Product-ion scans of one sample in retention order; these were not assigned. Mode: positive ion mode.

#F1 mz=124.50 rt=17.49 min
above 30% of base peak	58.064, 59.048, 118.085
10-30%	59.072, 65.038, 73.064, 91.053, 108.077, 121.027
below 10%	70.065, 77.038, 106.065, 109.009, 119.086

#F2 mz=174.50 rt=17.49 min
above 30% of base peak	133.066, 135.042, 149.022, 158.151, 170.094
10-30%	93.067, 105.070, 107.049, 130.066, 135.099, 151.083, 158.099, 163.035, 163.119

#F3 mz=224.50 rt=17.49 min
above 30% of base peak	149.022, 159.065, 165.054, 205.156, 217.113, 219.177, 220.182
10-30%	57.069, 77.037, 93.067, 177.053, 206.158, 214.089, 222.113

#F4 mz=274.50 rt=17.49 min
above 30% of base peak	149.023
10-30%	150.027, 256.299
below 10%	57.070, 121.029, 121.101, 201.047, 205.087, 221.118, 223.112, 251.202, 257.189, 257.303, 270.316

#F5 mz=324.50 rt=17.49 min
above 30% of base peak	293.212, 304.301
10-30%	91.054, 212.238, 305.307
below 10%	155.072, 275.195, 277.220, 294.216, 295.229, 311.226, 312.330, 314.342, 315.201

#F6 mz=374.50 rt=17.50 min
above 30% of base peak	149.022, 296.294, 351.212, 367.186, 369.180
10-30%	105.069, 129.054, 249.112, 333.284, 341.252, 352.219, 355.070, 356.241, 368.193

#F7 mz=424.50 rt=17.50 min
above 30% of base peak	105.068, 179.107, 401.301, 405.145, 407.131, 419.309
10-30%	113.058, 221.081, 383.253, 397.311, 406.147, 406.270, 408.138, 415.278

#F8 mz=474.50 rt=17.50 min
above 30% of base peak	184.072
10-30%	104.105, 185.076, 313.274, 454.292
below 10%	86.095, 124.999, 258.111, 314.277, 341.019, 429.092, 436.280, 445.119, 455.294

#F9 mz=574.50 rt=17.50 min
above 30% of base peak	496.342, 570.357, 571.355
10-30%	104.108, 184.075, 466.301, 497.351, 518.322, 558.302, 559.306, 561.319, 562.326, 563.335, 569.330

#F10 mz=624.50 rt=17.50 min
above 30% of base peak	616.178, 617.179
10-30%	534.298, 608.299, 610.185, 611.175, 618.179
below 10%	355.066, 356.072, 535.297, 557.165, 558.172, 612.178, 614.175

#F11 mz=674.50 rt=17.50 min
above 30% of base peak	534.295, 616.174, 617.176, 654.129
10-30%	618.181, 655.133, 672.143
below 10%	227.199, 535.300, 610.144, 614.168, 615.181, 638.157, 661.174

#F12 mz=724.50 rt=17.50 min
above 30% of base peak	184.071, 534.291, 616.176, 655.128, 709.404
10-30%	530.219, 535.305, 617.169, 656.128, 703.417, 705.136, 718.394, 719.468, 722.480

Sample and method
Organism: Homo sapiens
Acquired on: TripleTOF 5600+
Clinical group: NASH without carcinoma
Material: serum
Method: SWATH positive mode
Project: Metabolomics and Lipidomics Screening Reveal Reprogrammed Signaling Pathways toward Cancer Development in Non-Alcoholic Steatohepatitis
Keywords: NASH, HCC, Cancer, Metabolomics
